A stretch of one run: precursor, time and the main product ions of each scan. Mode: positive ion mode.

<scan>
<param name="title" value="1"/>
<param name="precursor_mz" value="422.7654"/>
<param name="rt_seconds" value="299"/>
<mz>77.946 86.091 95.050 125.001 181.053 184.062 184.969 192.877 200.994 201.016 211.026 211.062 224.923 244.034 267.138 270.088 312.015 335.166 335.268 337.166 338.159 339.161 359.305 361.193 363.737 373.214 410.277 422.767</mz>
<i>34 41 31 24 32 49 24 31 26 22 25 22 27 33 50 25 26 31 36 67 55 100 26 35 31 32 28 57</i>
</scan>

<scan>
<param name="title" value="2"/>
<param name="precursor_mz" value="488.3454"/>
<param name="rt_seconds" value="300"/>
<mz>127.108 135.114 180.184 184.951 213.028 221.190 227.056 232.214 241.199 249.183 263.239 291.232 312.122 337.259 345.280 403.364 407.732 413.343 415.337 428.205 441.953 444.398 468.377 473.315 473.344 479.224 485.312 488.344</mz>
<i>33 22 40 28 34 34 26 29 29 26 25 25 34 23 37 29 24 24 45 25 32 34 56 24 25 26 32 100</i>
</scan>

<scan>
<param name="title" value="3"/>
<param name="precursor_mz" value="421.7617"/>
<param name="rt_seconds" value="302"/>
<mz>86.095 139.112 156.978 163.017 163.147 165.113 176.982 184.073 188.996 190.997 193.015 199.000 207.065 214.049 221.081 229.160 239.054 243.048 265.076 283.159 321.215 337.165 338.165 384.295 389.353 391.781 399.295 399.767</mz>
<i>35 52 23 41 31 24 28 41 44 28 28 24 26 31 43 28 38 28 27 30 28 100 34 29 58 26 26 29</i>
</scan>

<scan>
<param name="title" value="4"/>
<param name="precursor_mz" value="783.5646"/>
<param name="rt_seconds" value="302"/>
<mz>184.073 185.077</mz>
<i>100 4</i>
</scan>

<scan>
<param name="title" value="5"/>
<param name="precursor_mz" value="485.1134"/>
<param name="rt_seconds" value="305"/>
<mz>111.132 121.101 157.118 171.142 185.154 205.082 207.170 217.930 231.132 253.263 262.152 286.226 288.246 313.277 314.753 322.803 342.894 351.179 391.361 395.296 407.829 410.930 419.026 424.159 444.187 471.099 482.320 485.113</mz>
<i>8 12 11 36 6 12 8 9 7 9 10 11 7 13 17 14 10 8 11 12 12 9 10 9 9 13 10 100</i>
</scan>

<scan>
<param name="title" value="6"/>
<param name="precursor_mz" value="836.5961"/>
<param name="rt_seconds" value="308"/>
<mz>151.041 184.073 185.070 207.061 236.842 255.205 262.257 263.242 313.266 338.192 348.147 478.269 550.325 550.525 573.510 593.809 650.580 651.545 652.602 653.559 694.909 776.601 800.621 824.097 827.917 832.563 833.595 834.610</mz>
<i>4 100 8 4 5 5 3 6 4 3 4 4 3 4 3 4 3 9 5 4 4 4 4 3 4 4 13 13</i>
</scan>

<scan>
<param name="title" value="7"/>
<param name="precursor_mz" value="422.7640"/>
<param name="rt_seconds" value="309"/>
<mz>86.098 97.101 122.972 155.985 160.977 163.117 165.028 179.013 186.978 195.041 202.016 208.007 211.026 215.013 223.052 227.043 239.063 258.010 317.788 335.146 337.092 337.168 338.173 339.167 340.174 349.250 377.220 403.322</mz>
<i>49 23 21 20 24 20 23 24 20 21 28 24 57 21 23 23 24 21 22 20 20 100 68 23 43 21 20 22</i>
</scan>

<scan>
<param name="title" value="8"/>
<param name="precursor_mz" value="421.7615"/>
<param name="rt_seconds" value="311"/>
<mz>95.082 163.024 167.038 181.988 184.068 197.060 199.003 204.019 225.055 239.059 240.097 245.094 275.982 284.058 334.165 335.150 337.034 337.167 338.989 339.167 340.166 341.804 343.186 345.190 352.195 400.216 419.262 421.759</mz>
<i>38 51 71 55 83 33 89 37 67 36 37 48 55 46 44 64 35 100 35 46 65 33 38 33 84 33 43 55</i>
</scan>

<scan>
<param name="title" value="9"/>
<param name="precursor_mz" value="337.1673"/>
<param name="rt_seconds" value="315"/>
<mz>163.011 173.029 174.988 179.008 183.036 184.985 189.007 192.997 195.048 198.998 209.018 209.081 213.039 213.075 219.028 225.039 227.032 231.051 236.904 239.058 243.057 253.079 253.128 259.069 335.150 335.214 335.248 337.166</mz>
<i>13 8 16 16 11 10 25 10 11 28 12 13 9 9 11 20 17 12 8 29 12 14 10 9 32 9 8 100</i>
</scan>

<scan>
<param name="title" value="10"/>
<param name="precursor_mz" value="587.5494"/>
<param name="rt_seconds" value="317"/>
<mz>95.086 184.073 187.010 194.973 231.086 240.086 253.082 275.054 337.162 337.288 339.162 362.960 367.705 377.223 417.812 422.759 453.137 502.322 506.358 507.363 509.280 517.377 521.079 539.302 545.146 549.306 559.265 587.551</mz>
<i>7 6 8 7 6 6 5 8 14 8 6 6 9 7 7 7 6 10 46 9 6 6 5 6 6 8 6 100</i>
</scan>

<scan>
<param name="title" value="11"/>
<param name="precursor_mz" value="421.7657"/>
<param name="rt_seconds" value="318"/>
<mz>97.102 111.115 121.059 124.999 137.133 163.013 171.111 184.065 185.012 189.006 193.007 211.086 213.038 219.038 227.065 228.038 243.046 258.016 277.106 291.237 296.052 337.164 338.163 365.181 368.992 375.331 388.348 404.322</mz>
<i>41 35 38 55 39 50 36 53 55 88 55 42 55 57 44 41 57 37 40 40 35 100 39 38 36 42 36 35</i>
</scan>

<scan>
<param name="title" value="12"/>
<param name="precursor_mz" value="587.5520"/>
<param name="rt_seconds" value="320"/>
<mz>117.959 127.074 171.000 184.070 185.004 201.020 213.034 283.100 319.156 334.167 337.126 337.166 339.155 359.843 368.210 403.358 421.761 423.258 426.990 472.178 506.359 507.366 549.307 551.312 565.800 585.209 585.414 587.547</mz>
<i>4 4 6 6 5 5 4 7 3 4 5 13 4 3 4 4 8 4 4 5 28 9 4 4 5 4 5 100</i>
</scan>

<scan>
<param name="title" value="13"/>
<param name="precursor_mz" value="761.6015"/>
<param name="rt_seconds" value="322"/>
<mz>184.073 185.076</mz>
<i>100 4</i>
</scan>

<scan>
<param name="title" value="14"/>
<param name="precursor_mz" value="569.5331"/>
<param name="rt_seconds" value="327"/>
<mz>81.076 135.117 165.053 277.224 299.300 328.340 340.250 341.283 364.334 379.158 381.309 408.242 422.244 432.811 475.224 513.242 523.238 528.289 529.357 531.451 549.461 552.554 565.553 566.348 566.436 566.583 566.638 569.530</mz>
<i>10 13 8 11 11 8 16 11 9 10 9 11 8 10 9 8 14 14 9 9 8 8 8 7 27 16 8 100</i>
</scan>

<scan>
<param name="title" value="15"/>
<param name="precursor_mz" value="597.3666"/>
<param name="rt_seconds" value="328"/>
<mz>141.144 170.994 185.015 187.030 221.001 253.087 257.076 282.225 285.075 299.112 301.129 305.146 339.189 373.189 375.184 388.212 391.203 392.204 393.192 394.203 413.503 521.157 540.449 573.336 577.540 583.348 595.561 597.372</mz>
<i>11 11 12 10 11 11 13 11 10 11 11 10 16 48 19 21 100 40 61 10 10 10 10 10 19 11 16 39</i>
</scan>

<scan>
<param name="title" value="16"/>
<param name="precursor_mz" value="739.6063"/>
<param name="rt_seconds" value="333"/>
<mz>184.074 306.282 381.296 382.302 383.302 385.236 399.416 663.284 736.589 737.643</mz>
<i>43 3 100 35 4 4 4 3 5 4</i>
</scan>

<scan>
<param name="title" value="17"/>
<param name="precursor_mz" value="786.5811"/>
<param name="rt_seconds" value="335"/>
<mz>184.073 185.076</mz>
<i>100 5</i>
</scan>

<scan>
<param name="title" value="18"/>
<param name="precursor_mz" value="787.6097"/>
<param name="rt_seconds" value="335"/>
<mz>184.073 185.076 787.605</mz>
<i>100 5 26</i>
</scan>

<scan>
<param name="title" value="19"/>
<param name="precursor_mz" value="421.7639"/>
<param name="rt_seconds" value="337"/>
<mz>107.084 123.039 135.121 163.017 166.062 206.186 207.068 209.086 220.033 227.019 229.033 239.057 240.037 254.098 270.022 284.817 286.265 334.164 337.131 337.170 338.171 339.104 340.101 354.303 360.707 387.370 419.268 419.358</mz>
<i>42 47 35 86 35 33 51 34 35 35 99 42 33 33 35 33 44 33 47 75 100 42 42 39 42 48 39 65</i>
</scan>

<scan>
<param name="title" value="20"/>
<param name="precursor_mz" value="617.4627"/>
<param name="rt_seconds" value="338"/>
<mz>159.118 195.040 196.962 199.173 247.930 289.942 299.260 311.036 317.208 325.232 331.951 337.137 393.969 394.980 436.277 472.431 475.999 477.988 478.332 503.589 540.005 558.022 561.316 577.357 577.520 578.367 615.457 617.472</mz>
<i>7 7 10 9 7 6 9 10 11 8 15 11 15 7 7 11 8 7 8 8 36 13 10 8 8 10 100 60</i>
</scan>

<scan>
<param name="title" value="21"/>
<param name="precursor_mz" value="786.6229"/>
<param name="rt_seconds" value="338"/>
<mz>184.073 185.076</mz>
<i>100 5</i>
</scan>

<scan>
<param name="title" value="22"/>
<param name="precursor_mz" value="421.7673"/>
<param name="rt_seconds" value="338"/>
<mz>86.096 97.104 99.114 108.047 151.983 163.015 165.018 169.016 184.073 185.004 189.008 209.041 209.084 217.026 221.071 226.049 240.034 245.053 294.080 334.169 337.171 338.169 339.158 351.172 383.299 410.788 419.196 421.764</mz>
<i>47 17 20 20 20 18 18 36 77 21 30 19 20 26 20 24 19 18 22 61 100 24 29 24 21 21 22 33</i>
</scan>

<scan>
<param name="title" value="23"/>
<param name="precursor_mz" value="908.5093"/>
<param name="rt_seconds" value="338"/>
<mz>173.133 184.071 230.916 246.896 267.998 275.972 283.022 283.995 303.989 305.980 306.978 449.376 536.119 544.434 547.031 551.454 604.541 635.340 639.480 776.561 788.415 810.552 888.506 904.539 905.043 906.488 906.630 908.511</mz>
<i>5 6 5 8 5 7 9 11 6 100 9 7 6 5 5 5 12 7 8 6 6 6 5 5 5 9 6 90</i>
</scan>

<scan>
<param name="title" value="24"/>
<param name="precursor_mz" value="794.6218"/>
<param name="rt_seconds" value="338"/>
<mz>184.073 185.075 790.620</mz>
<i>100 4 6</i>
</scan>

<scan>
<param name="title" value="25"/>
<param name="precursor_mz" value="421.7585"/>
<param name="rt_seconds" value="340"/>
<mz>111.118 170.992 177.025 179.972 184.068 207.217 213.023 213.042 225.045 227.042 260.998 265.068 266.105 268.063 273.003 278.118 310.125 311.294 317.004 336.080 337.167 339.166 354.168 366.205 369.895 389.323 419.252 419.356</mz>
<i>13 12 12 19 12 19 15 12 31 14 14 11 11 13 12 12 12 14 14 12 100 34 14 14 19 14 14 14</i>
</scan>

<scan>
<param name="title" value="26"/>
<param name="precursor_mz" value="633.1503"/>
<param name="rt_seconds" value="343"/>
<mz>80.947 223.060 224.062 225.063 281.049 287.001 330.162 333.176 337.180 355.063 356.074 357.067 357.196 358.066 371.101 372.104 373.099 432.083 447.123 448.123 472.935 618.619 627.860 629.493 630.552 631.254 631.323 633.151</mz>
<i>4 6 7 6 4 3 4 4 4 6 6 13 3 4 8 3 16 4 4 6 4 4 3 3 4 3 5 100</i>
</scan>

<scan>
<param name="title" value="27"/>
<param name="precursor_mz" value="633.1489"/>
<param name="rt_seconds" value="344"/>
<mz>135.064 189.013 199.063 223.070 225.060 248.058 295.228 297.084 329.315 356.071 357.070 357.290 371.092 373.098 375.097 377.242 421.310 447.115 459.189 489.379 499.171 613.445 616.458 617.507 630.403 631.443 631.499 633.151</mz>
<i>8 9 8 10 16 10 11 11 10 20 23 9 10 18 10 10 8 12 8 9 8 14 9 9 9 33 8 100</i>
</scan>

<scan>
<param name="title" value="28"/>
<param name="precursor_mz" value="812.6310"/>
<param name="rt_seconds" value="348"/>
<mz>146.981 184.073 185.076 625.515 626.515 749.515 750.511 808.583 809.585 810.594</mz>
<i>4 100 6 7 4 6 5 31 29 16</i>
</scan>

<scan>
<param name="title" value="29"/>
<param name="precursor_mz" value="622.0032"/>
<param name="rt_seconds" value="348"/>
<mz>121.001 227.900 267.937 269.941 288.935 290.925 310.935 331.954 338.236 340.259 341.264 351.962 391.969 411.101 415.965 418.263 475.988 477.990 540.003 541.014 558.020 618.480 619.487 620.408 620.491</mz>
<i>6 5 5 5 5 6 5 10 9 13 6 5 7 5 6 5 9 14 44 5 13 100 70 15 28</i>
</scan>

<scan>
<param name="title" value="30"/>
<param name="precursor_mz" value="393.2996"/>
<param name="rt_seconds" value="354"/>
<mz>97.065 111.110 116.052 124.086 149.020 150.023 167.032 184.070 224.168 262.264 273.181 333.331 334.306 369.997 388.015 391.182 393.300</mz>
<i>11 6 7 10 13 9 6 5 14 9 7 7 4 9 5 9 100</i>
</scan>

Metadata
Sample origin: Homo sapiens
Instrument: maXis
Dataset: DrugMetabolism
